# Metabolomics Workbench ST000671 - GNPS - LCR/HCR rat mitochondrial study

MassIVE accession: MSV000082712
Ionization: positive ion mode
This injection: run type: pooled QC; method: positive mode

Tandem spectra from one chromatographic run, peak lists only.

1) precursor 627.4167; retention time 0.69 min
LARGE, >25%	627.4168
MEDIUM, 5-25%	89.0612 / 133.0871 / 177.1126 / 618.9036
SMALL, <5%	221.1395 / 265.1665 / 277.2159 / 327.2000 / 353.2159 / 371.2313 / 415.2537 / 432.2802 / 459.2781 / 476.3031 / 503.3088 / 547.3349 / 564.3608 / 591.3574 / 608.3937 / 610.3940 / 619.4022

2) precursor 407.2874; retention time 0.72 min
LARGE, >25%	89.0611 / 121.0646 / 133.0866 / 390.2660 / 398.7740 / 407.2864
MEDIUM, 5-25%	57.0716 / 147.0814 / 165.0928 / 177.1118 / 195.1238 / 233.1826 / 239.1496 / 256.1772 / 265.1700 / 277.2193 / 315.2147 / 323.7267 / 334.1995 / 342.7087 / 371.2186 / 390.2828

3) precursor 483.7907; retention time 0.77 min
LARGE, >25%	483.7894
MEDIUM, 5-25%	191.1035 / 277.2187 / 475.2892
SMALL, <5%	57.0706 / 134.0860

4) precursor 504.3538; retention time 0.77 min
LARGE, >25%	487.3262 / 504.3528
MEDIUM, 5-25%	205.1576 / 249.1856
SMALL, <5%	89.0634 / 122.0664 / 133.0895 / 147.0770 / 165.0917 / 177.1112 / 181.0837 / 271.1508 / 275.2046 / 293.2089 / 403.2423 / 495.3112 / 495.3365

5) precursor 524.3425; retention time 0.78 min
LARGE, >25%	515.8276 / 524.3421
MEDIUM, 5-25%	89.0602 / 133.0863 / 191.0924 / 233.1881 / 277.2122 / 459.7730
SMALL, <5%	57.0721 / 87.0461 / 103.0414 / 121.0638 / 165.0855 / 177.1119 / 209.1141 / 235.1127 / 429.2431 / 451.2566 / 459.7570 / 486.8358 / 516.3322 / 522.6783

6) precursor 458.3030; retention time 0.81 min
LARGE, >25%	449.7892 / 458.3033
MEDIUM, 5-25%	57.0721 / 87.0421 / 89.0626 / 121.0635 / 133.0866 / 147.0782 / 163.0948 / 165.0917 / 177.1146 / 209.1201 / 233.1908 / 277.2148 / 329.1624 / 385.2183 / 393.7245 / 393.7420 / 450.2902
SMALL, <5%	303.2287 / 440.7922 / 441.2969

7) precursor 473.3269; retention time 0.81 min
LARGE, >25%	408.7493 / 464.8119 / 473.3250
MEDIUM, 5-25%	57.0724 / 89.0609 / 121.0647 / 133.0861 / 147.0800 / 165.0895 / 177.1119 / 209.1167 / 221.1362 / 233.1893 / 277.2148 / 400.2380 / 465.3153
SMALL, <5%	87.0457 / 199.1254 / 235.1262 / 309.1924 / 321.2412 / 459.2808

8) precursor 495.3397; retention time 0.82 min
LARGE, >25%	430.7638 / 486.8254 / 495.3396
MEDIUM, 5-25%	57.0724 / 89.0609 / 121.0648 / 133.0860 / 165.0908 / 177.1115 / 233.1890 / 277.2165
SMALL, <5%	87.0465 / 131.0707 / 147.0812 / 175.0950 / 209.1174 / 221.1387 / 265.1654 / 321.2438 / 422.2519 / 431.2661 / 487.3282

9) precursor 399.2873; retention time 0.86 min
LARGE, >25%	57.0727 / 89.0627 / 121.0691 / 133.0867 / 147.0714 / 147.0902 / 165.0890 / 191.0922 / 353.2034
MEDIUM, 5-25%	73.0306

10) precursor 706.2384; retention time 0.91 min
LARGE, >25%	133.0873 / 147.0725 / 689.4456

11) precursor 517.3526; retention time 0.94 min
LARGE, >25%	508.8383 / 517.3535
MEDIUM, 5-25%	89.0616 / 121.0645 / 133.0860 / 165.0900 / 177.1118 / 233.1895 / 277.2162 / 452.7783 / 509.3428
SMALL, <5%	57.0732 / 87.0460 / 147.0799 / 209.1172 / 221.1405 / 265.1626 / 321.2426 / 323.7305 / 353.2173 / 397.2369 / 485.2982

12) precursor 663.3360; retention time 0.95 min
LARGE, >25%	647.4201 / 647.4392
MEDIUM, 5-25%	177.1129 / 191.0859 / 277.2208 / 535.3173 / 603.3923 / 629.4271 / 648.4296
SMALL, <5%	297.1713 / 309.1882

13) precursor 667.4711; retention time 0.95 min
LARGE, >25%	667.4714
MEDIUM, 5-25%	650.4450
SMALL, <5%	89.0613 / 121.0655 / 133.0855 / 134.0902 / 177.1105 / 178.1161 / 233.1886 / 234.1915 / 235.1997 / 277.2151 / 278.2189 / 279.2254 / 280.2259 / 322.2451 / 323.2492 / 324.2475 / 537.3155 / 538.3096 / 538.3250 / 649.4427

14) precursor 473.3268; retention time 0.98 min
LARGE, >25%	408.7507 / 464.8132 / 473.3260
MEDIUM, 5-25%	57.0732 / 89.0608 / 121.0648 / 133.0857 / 165.0907 / 177.1123 / 233.1900 / 277.2151 / 400.2411
SMALL, <5%	147.0786 / 175.0971 / 209.1194 / 221.1383 / 255.1608 / 265.1668 / 321.2435 / 353.2130 / 459.2835 / 465.3185

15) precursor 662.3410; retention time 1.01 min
LARGE, >25%	277.2117 / 645.3874 / 647.4339
MEDIUM, 5-25%	59.0646 / 73.0310 / 233.1928

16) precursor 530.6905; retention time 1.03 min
LARGE, >25%	133.0858 / 513.3331 / 515.3494
MEDIUM, 5-25%	89.0588 / 147.0841 / 175.1103 / 275.2024
SMALL, <5%	59.0630

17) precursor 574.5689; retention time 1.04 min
LARGE, >25%	417.2113 / 557.3699 / 559.3996
MEDIUM, 5-25%	133.0674 / 277.2119 / 335.2234

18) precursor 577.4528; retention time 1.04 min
LARGE, >25%	560.3873
MEDIUM, 5-25%	89.0608 / 133.0861 / 165.0910 / 177.1125 / 233.1900 / 234.1939 / 277.2163 / 278.2200 / 322.2460 / 447.2576 / 448.2619
SMALL, <5%	121.0651 / 134.0892 / 147.0809 / 166.0948 / 178.1154 / 209.1181 / 221.1389 / 321.2428 / 516.3636 / 559.3846

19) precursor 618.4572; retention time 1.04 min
LARGE, >25%	277.2152 / 601.2349
MEDIUM, 5-25%	59.0623 / 121.0651 / 165.0874 / 175.1028 / 233.1902 / 573.3652
SMALL, <5%	89.0628

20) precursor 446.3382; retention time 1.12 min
LARGE, >25%	316.1841 / 317.1856 / 429.3084 / 446.3376
MEDIUM, 5-25%	121.0646 / 165.0896 / 234.1907 / 277.2113 / 315.1783 / 428.3076
SMALL, <5%	89.0643 / 122.0675 / 133.0859 / 209.1161 / 210.1194 / 235.1974 / 278.2202 / 279.2260

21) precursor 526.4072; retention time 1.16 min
LARGE, >25%	385.2722 / 526.4072
SMALL, <5%	100.1084 / 133.0991 / 147.1165 / 159.1179 / 183.1122 / 354.2762

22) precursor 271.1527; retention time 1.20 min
LARGE, >25%	121.0698 / 271.1511
MEDIUM, 5-25%	77.0423 / 93.0689 / 121.0615 / 133.0838 / 165.0925 / 209.1233
SMALL, <5%	77.0348 / 89.0599 / 91.0488

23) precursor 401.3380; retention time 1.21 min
LARGE, >25%	271.1541 / 272.1577 / 384.2829
MEDIUM, 5-25%	89.0613 / 121.0646 / 122.0681 / 133.0865 / 165.0896 / 166.0943
SMALL, <5%	57.0720 / 134.0913 / 177.1119 / 209.1165 / 210.1204 / 234.1924 / 278.2198 / 383.2793

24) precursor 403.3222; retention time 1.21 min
LARGE, >25%	273.1606 / 274.1603 / 386.2894
MEDIUM, 5-25%	121.0624 / 165.0924 / 272.1542
SMALL, <5%	122.0690 / 123.0721 / 135.0928 / 166.1041 / 271.1602 / 272.1752 / 278.2230

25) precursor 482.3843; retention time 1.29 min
LARGE, >25%	482.3817
MEDIUM, 5-25%	100.1136 / 422.2339
SMALL, <5%	55.0562 / 83.0874 / 381.2557

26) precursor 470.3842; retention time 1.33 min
LARGE, >25%	470.3854
MEDIUM, 5-25%	88.1132
SMALL, <5%	88.0722

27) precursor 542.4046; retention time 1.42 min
LARGE, >25%	88.1139
MEDIUM, 5-25%	60.0823
SMALL, <5%	102.1307

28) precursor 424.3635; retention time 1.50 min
LARGE, >25%	239.1495
MEDIUM, 5-25%	100.1135 / 133.0842 / 177.1094 / 407.3325

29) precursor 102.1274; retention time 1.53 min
LARGE, >25%	60.0484 / 102.1297
MEDIUM, 5-25%	60.0847

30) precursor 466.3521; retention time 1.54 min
LARGE, >25%	466.3516
MEDIUM, 5-25%	100.1136
SMALL, <5%	83.0926

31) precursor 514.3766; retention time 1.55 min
LARGE, >25%	514.3795
MEDIUM, 5-25%	133.0888 / 271.1577 / 359.2030 / 406.2428 / 414.7657 / 497.3393 / 497.3572
SMALL, <5%	88.1135 / 89.0611 / 89.0716 / 101.0623 / 119.0886 / 165.0918 / 177.1127 / 277.2107 / 303.2387

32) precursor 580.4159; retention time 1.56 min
LARGE, >25%	184.0725 / 580.4119
MEDIUM, 5-25%	124.9976 / 439.3149 / 480.8061 / 578.5552
SMALL, <5%	86.0969 / 89.0597 / 133.0888 / 177.1124 / 243.1490 / 397.2986 / 450.2668 / 480.7939

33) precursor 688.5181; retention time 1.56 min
LARGE, >25%	688.5251
MEDIUM, 5-25%	133.0854 / 184.0732 / 503.3026 / 670.3663 / 671.3264
SMALL, <5%	89.0609 / 100.1181 / 177.1145 / 503.3254 / 503.3705 / 629.3045 / 629.3318 / 671.3616 / 671.4805 / 686.2322

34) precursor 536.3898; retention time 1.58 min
LARGE, >25%	436.7751 / 536.3913
MEDIUM, 5-25%	177.1066 / 428.2640
SMALL, <5%	80.0568 / 89.0592 / 133.0848 / 221.1572 / 281.0587 / 406.2423 / 519.3037 / 519.3760 / 527.8653

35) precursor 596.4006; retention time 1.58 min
LARGE, >25%	184.0715 / 197.0771 / 455.3366 / 516.3825 / 560.3359
MEDIUM, 5-25%	121.0648 / 177.1098 / 185.0902 / 333.2796 / 364.2627 / 478.3341 / 578.3587
SMALL, <5%	89.0586

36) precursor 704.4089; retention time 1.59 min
LARGE, >25%	184.0728 / 687.4755
MEDIUM, 5-25%	88.1134 / 89.0632 / 100.1128 / 133.0818 / 177.1179 / 317.2406 / 347.2567 / 645.2833 / 686.3558 / 686.4372 / 687.4464

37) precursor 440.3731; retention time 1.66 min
LARGE, >25%	88.1136 / 423.3104 / 440.3699
MEDIUM, 5-25%	328.2964

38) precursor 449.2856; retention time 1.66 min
LARGE, >25%	449.2856
MEDIUM, 5-25%	340.2094 / 340.7066
SMALL, <5%	89.0568 / 133.0844 / 133.0907 / 177.1078 / 215.0936 / 349.2150 / 349.2317

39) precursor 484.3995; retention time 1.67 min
LARGE, >25%	467.3392 / 484.3925
MEDIUM, 5-25%	88.1123 / 161.0948 / 184.0760 / 355.2212 / 467.3602
SMALL, <5%	88.1181 / 102.1313

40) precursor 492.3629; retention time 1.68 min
LARGE, >25%	392.7509 / 492.3673
MEDIUM, 5-25%	89.0588 / 307.1094 / 384.2493 / 392.7377 / 475.3024
SMALL, <5%	133.0902

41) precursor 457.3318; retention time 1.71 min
LARGE, >25%	448.8237 / 457.3333
MEDIUM, 5-25%	121.0641 / 364.7330 / 422.2798
SMALL, <5%	57.0709 / 101.0619 / 101.0729 / 133.0845

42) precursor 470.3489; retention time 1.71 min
LARGE, >25%	88.1126 / 89.0627 / 370.7287
MEDIUM, 5-25%	177.1144

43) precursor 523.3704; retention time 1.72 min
LARGE, >25%	523.3693
MEDIUM, 5-25%	430.7629 / 458.7850 / 486.8260 / 514.8621
SMALL, <5%	57.0761 / 121.0658 / 177.1100 / 184.0751 / 209.1195 / 221.1533 / 333.2740 / 429.2563 / 458.8168 / 521.6977

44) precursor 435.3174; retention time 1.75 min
LARGE, >25%	426.8091
MEDIUM, 5-25%	359.1678

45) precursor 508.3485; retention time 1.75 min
LARGE, >25%	89.0635 / 367.2832 / 499.8362
MEDIUM, 5-25%	165.0863

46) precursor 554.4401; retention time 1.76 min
LARGE, >25%	413.2761
MEDIUM, 5-25%	100.1124

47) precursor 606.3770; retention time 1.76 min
LARGE, >25%	184.0741 / 606.3778
MEDIUM, 5-25%	589.4150
SMALL, <5%	89.0601 / 124.9946 / 125.0015 / 133.0909 / 177.1147 / 589.3790

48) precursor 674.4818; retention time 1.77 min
LARGE, >25%	674.4811
MEDIUM, 5-25%	184.0735 / 615.2845 / 657.4604
SMALL, <5%	133.0836 / 177.1124 / 221.1401 / 231.1754 / 263.1674 / 274.0575 / 274.0692 / 275.0566 / 278.2183 / 309.1943 / 315.1806 / 331.2538 / 533.3466 / 551.4015 / 614.3185 / 615.2424 / 657.3278 / 657.3494

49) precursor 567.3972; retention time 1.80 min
LARGE, >25%	567.3987
MEDIUM, 5-25%	221.1404 / 474.7753 / 502.8162 / 530.8486 / 558.8776
SMALL, <5%	89.0591 / 121.0743 / 135.1192 / 147.0787 / 155.0984 / 265.1584 / 277.2101 / 295.6874 / 474.7888 / 531.3367

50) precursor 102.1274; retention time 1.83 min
LARGE, >25%	60.0481 / 102.1300
MEDIUM, 5-25%	60.0836

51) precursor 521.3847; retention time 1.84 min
LARGE, >25%	414.7626 / 521.3831
MEDIUM, 5-25%	89.0636 / 89.0709 / 401.2096 / 406.2533

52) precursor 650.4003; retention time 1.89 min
LARGE, >25%	184.0742 / 650.3933
MEDIUM, 5-25%	89.0675 / 618.3856 / 650.4100

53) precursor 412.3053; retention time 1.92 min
LARGE, >25%	101.0608 / 283.1539 / 412.3054
SMALL, <5%	57.0363 / 395.2708

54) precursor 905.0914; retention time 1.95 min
LARGE, >25%	905.0897
MEDIUM, 5-25%	133.0883 / 184.0746 / 191.1073 / 852.6317
SMALL, <5%	713.4495

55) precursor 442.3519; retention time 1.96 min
LARGE, >25%	271.1530 / 425.3264 / 442.3487
MEDIUM, 5-25%	121.0659 / 165.0900 / 209.1157 / 275.2344 / 313.2016
SMALL, <5%	89.0610 / 93.0666 / 103.0509 / 133.0845

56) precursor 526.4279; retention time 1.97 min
LARGE, >25%	327.2018 / 526.4263
MEDIUM, 5-25%	133.0854 / 285.1310 / 509.4051
SMALL, <5%	87.0468 / 89.0618 / 100.1118 / 135.0747 / 153.0885 / 177.1106 / 221.1176 / 239.1203 / 239.1375 / 371.2301 / 397.2579 / 509.4402 / 524.7573

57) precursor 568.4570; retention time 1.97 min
LARGE, >25%	510.3540
MEDIUM, 5-25%	184.0735 / 568.4576
SMALL, <5%	100.1142 / 492.3450

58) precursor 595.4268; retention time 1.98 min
LARGE, >25%	184.0753 / 459.2791 / 520.3362 / 564.3601 / 586.9138
MEDIUM, 5-25%	89.0639 / 124.9988 / 133.0852 / 185.0784 / 265.1604 / 397.2594 / 547.3217 / 578.4033 / 586.8945

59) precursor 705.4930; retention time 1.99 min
LARGE, >25%	705.4901
MEDIUM, 5-25%	177.1188 / 645.2853 / 696.9861
SMALL, <5%	133.0853 / 165.0904 / 175.0985 / 184.0688 / 503.3105 / 608.3885 / 652.4056 / 660.4926 / 687.4122 / 696.4320 / 696.9641

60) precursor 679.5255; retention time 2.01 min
LARGE, >25%	662.4827
MEDIUM, 5-25%	133.0896 / 135.0905 / 149.0862 / 178.1178 / 223.1582 / 333.2849 / 334.2834 / 335.2881 / 336.2855 / 506.3342 / 548.3405 / 549.3388 / 549.3618 / 550.3554 / 605.4275 / 606.4110 / 661.4703
SMALL, <5%	121.0654 / 134.0887 / 177.1100 / 494.2964

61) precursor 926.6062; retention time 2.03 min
LARGE, >25%	926.6055
SMALL, <5%	184.0744 / 303.2306 / 743.4312 / 743.4744 / 766.4416 / 867.4217 / 867.4651 / 908.5222 / 909.5970 / 918.0657 / 918.0993 / 923.6279

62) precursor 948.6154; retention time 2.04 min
LARGE, >25%	948.6171
SMALL, <5%	132.1427 / 133.0864 / 173.0981 / 177.1138 / 184.0760 / 259.2010 / 323.7262 / 510.3561 / 930.4714

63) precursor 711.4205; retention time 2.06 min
LARGE, >25%	212.0928 / 552.3903 / 693.4051
MEDIUM, 5-25%	341.3014 / 650.3776
SMALL, <5%	184.0788 / 395.3072 / 570.3976 / 650.3524 / 651.3665 / 694.4810
